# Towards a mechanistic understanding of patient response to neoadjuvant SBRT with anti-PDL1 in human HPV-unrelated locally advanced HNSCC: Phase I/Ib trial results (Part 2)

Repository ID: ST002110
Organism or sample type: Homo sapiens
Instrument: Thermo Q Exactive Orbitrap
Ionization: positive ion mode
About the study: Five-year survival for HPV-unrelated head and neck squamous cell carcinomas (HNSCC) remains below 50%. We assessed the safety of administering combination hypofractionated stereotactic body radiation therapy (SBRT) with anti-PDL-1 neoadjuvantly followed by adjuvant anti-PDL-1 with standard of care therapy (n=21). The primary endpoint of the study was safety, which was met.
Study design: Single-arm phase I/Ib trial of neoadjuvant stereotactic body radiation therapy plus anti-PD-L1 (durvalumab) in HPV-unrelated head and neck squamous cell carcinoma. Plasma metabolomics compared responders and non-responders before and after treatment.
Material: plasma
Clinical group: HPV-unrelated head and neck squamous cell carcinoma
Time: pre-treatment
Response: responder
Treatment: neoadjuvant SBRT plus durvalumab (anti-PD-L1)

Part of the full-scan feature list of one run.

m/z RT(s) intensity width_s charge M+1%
116.107 147 2.3e3 3 - -
312.325 148 1.6e4 3 - -
773.588 148 3.5e3 6 - -
104.107 149 1.4e4 6 - -
281.258 149 4.8e3 2 - -
69.070 149 4.3e3 3 - -
102.068 149 3.8e3 5 - -
856.582 149 3.6e3 4 - -
94.065 149 3.1e3 4 - -
675.675 149 8.2e4 2 1 45
478.292 149 5.8e4 5 - -
321.315 149 3.0e4 3 1 27
360.323 149 1.1e4 3 - -
79.990 149 9.6e3 4 - -
145.127 149 6.4e3 7 - -
766.571 149 6.1e3 10 - -
254.247 149 5.0e3 3 - -
546.352 149 4.9e3 13 - -
83.084 149 3.8e3 3 - -
500.273 150 1.6e4 3 1 29
525.374 150 5.7e3 8 - -
69.069 150 5.1e3 3 - -
144.837 150 4.4e3 7 - -
71.084 150 4.3e3 2 - -
186.981 150 1.1e4 41 - -
85.084 150 6.2e3 7 - -
186.009 150 6.0e3 5 - -
233.110 150 2.5e3 11 - -
479.295 151 1.6e4 3 - -
102.074 151 1.2e4 16 - -
119.090 151 3.8e3 4 - -
226.180 151 3.5e3 2 - -
735.572 151 3.2e3 7 - -
81.045 151 6.1e4 2 - -
224.988 153 3.7e3 4 - -
528.307 153 2.9e3 5 - -
144.933 153 2.4e3 8 - -
144.929 153 2.1e3 4 - -
293.097 153 2.0e3 8 - -
81.045 154 6.0e4 3 - -
113.071 154 4.7e4 3 - -
163.098 154 1.9e4 7 - -
179.093 154 1.7e4 2 - -
84.057 154 1.5e4 7 - -
98.071 154 1.5e4 3 - -
138.066 154 1.3e4 3 - -
136.087 154 1.0e4 7 - -
110.071 154 7.1e3 3 - -
124.050 154 7.0e3 7 - -
152.082 154 7.0e3 7 - -
120.055 154 6.2e3 3 - -
468.308 154 6.2e3 4 - -
837.618 154 5.0e3 17 - -
771.070 154 4.2e3 2 - -
129.066 154 4.0e3 6 - -
497.342 154 3.9e3 5 - -
755.540 154 3.7e3 7 - -
129.958 154 3.5e3 6 - -
803.539 154 3.4e3 14 - -
548.299 154 3.0e3 2 - -
781.616 154 2.5e3 9 - -
91.006 154 2.3e3 2 - -
236.998 155 1.8e3 3 - -
132.035 155 4.1e3 6 - -
811.604 156 5.0e4 26 - -
835.603 156 1.2e4 20 - -
689.559 156 6.7e3 19 - -
750.542 156 3.5e3 21 - -
504.308 156 3.4e3 6 - -
256.263 156 3.3e3 4 - -
158.986 156 3.0e3 6 - -
256.299 156 2.5e3 6 - -
600.468 156 2.5e3 4 - -
526.290 156 1.9e3 4 - -
857.584 156 1.8e3 5 - -
780.551 156 1.0e5 25 - -
804.551 156 5.5e4 31 - -
762.591 156 2.3e4 25 - -
832.582 156 2.2e4 25 - -
726.560 156 8.8e3 11 - -
796.524 156 8.3e3 5 - -
512.415 156 7.3e3 2 - -
468.389 156 5.5e3 3 - -
783.068 156 4.7e3 11 - -
829.554 156 4.3e3 13 - -
209.013 156 4.2e3 9 - -
125.000 156 2.7e3 9 - -
720.588 156 2.4e3 5 - -
706.538 156 2.4e3 6 - -
87.055 156 2.2e3 10 - -
844.489 156 1.9e3 4 - -
336.326 157 3.1e3 4 - -
820.581 157 3.1e3 5 - -
116.071 157 2.7e3 14 - -
140.904 157 2.5e3 11 - -
106.001 157 1.9e3 6 - -
774.598 157 3.6e3 19 - -
797.083 157 3.5e3 6 - -
473.345 157 2.0e3 5 - -
120.102 157 1.6e3 2 - -
122.071 158 1.6e4 7 - -
161.082 158 1.0e4 7 - -
148.993 158 3.1e3 5 - -
157.988 158 2.7e3 17 - -
138.102 158 2.1e3 5 - -
182.154 158 1.7e3 5 - -
782.568 158 2.6e5 36 1 50
759.572 158 1.7e5 29 - -
784.583 158 1.4e5 36 - -
84.064 158 9.5e4 18 - -
809.586 158 3.7e4 26 - -
786.656 158 1.4e4 24 - -
518.323 158 1.2e4 8 1 36
838.509 158 8.7e3 6 - -
760.640 158 6.8e3 29 - -
754.536 158 6.5e3 14 - -
454.292 158 6.2e3 3 - -
733.612 158 4.9e3 2 - -
158.964 158 4.9e3 9 - -
364.357 158 4.8e3 3 - -
540.305 158 4.0e3 4 - -
148.987 158 3.8e3 8 - -
836.668 158 3.6e3 13 - -
368.425 158 3.4e3 18 - -
820.619 158 3.2e3 7 - -
163.001 158 3.0e3 9 - -
151.131 158 2.9e3 5 - -
522.355 158 2.5e3 13 - -
815.631 158 2.5e3 11 - -
793.593 158 2.3e3 5 - -
165.113 158 2.1e3 7 - -
148.935 158 2.1e3 7 - -
727.568 158 1.9e3 3 - -
718.571 158 1.7e3 3 - -
364.342 158 1.4e3 4 - -
279.158 158 1.3e3 5 - -
81.045 159 7.9e4 2 - -
140.082 159 7.0e4 4 - -
113.071 159 5.9e4 2 1 6
179.093 159 2.3e4 4 - -
795.608 159 6.0e3 15 - -
833.649 159 5.2e3 11 - -
90.507 159 4.3e3 11 - -
109.076 159 2.9e3 10 - -
131.082 159 1.9e3 4 - -
326.378 159 1.7e3 7 - -
228.007 159 4.8e3 24 - -
352.321 159 3.7e3 3 - -
819.605 159 1.7e3 5 - -
782.060 160 5.6e3 8 - -
380.337 160 5.5e3 6 - -
424.363 160 5.2e3 2 - -
429.318 160 3.9e3 5 - -
363.310 160 1.9e3 5 - -
341.266 160 6.0e3 3 - -
385.292 160 5.7e3 4 - -
821.528 160 3.0e3 19 - -
781.053 160 2.2e3 16 - -
179.933 160 2.0e3 10 - -
175.954 160 1.9e3 7 - -
336.310 161 4.1e3 3 - -
112.020 161 1.5e3 5 - -
226.012 161 1.4e4 38 - -
104.107 161 8.6e3 3 - -
132.035 161 5.1e3 3 - -
112.519 161 3.0e3 3 - -
112.896 161 2.3e3 5 - -
248.170 161 1.8e3 4 - -
90.091 161 1.6e3 3 - -
544.339 162 3.0e4 3 1 25
833.586 162 1.1e4 25 - -
566.321 162 6.3e3 3 - -
838.629 162 4.3e3 12 - -
790.573 162 3.7e3 21 - -
807.068 162 3.5e3 11 - -
798.598 162 2.9e3 24 - -
816.587 162 2.9e3 32 - -
91.504 162 2.6e3 18 - -
842.523 162 2.5e3 5 - -
467.373 162 2.3e3 4 - -
214.180 162 2.2e3 2 - -
227.010 162 2.1e3 4 - -
116.082 162 1.9e3 3 - -
91.006 162 1.8e3 8 - -
227.154 162 1.5e3 8 - -
195.993 162 1.5e3 5 - -
162.113 162 1.1e3 4 - -
130.095 162 1.8e3 5 - -
568.339 163 2.0e4 5 - -
590.321 163 5.0e3 5 1 37
346.009 163 3.5e3 10 - -
112.519 163 2.8e3 10 - -
510.354 163 1.5e3 4 - -
494.323 163 7.9e3 7 1 31
690.562 163 2.4e3 20 - -
188.979 163 1.6e3 3 - -
140.082 164 8.2e4 2 - -
81.045 164 8.1e4 2 - -
113.071 164 4.9e4 2 - -
179.093 164 2.0e4 2 - -
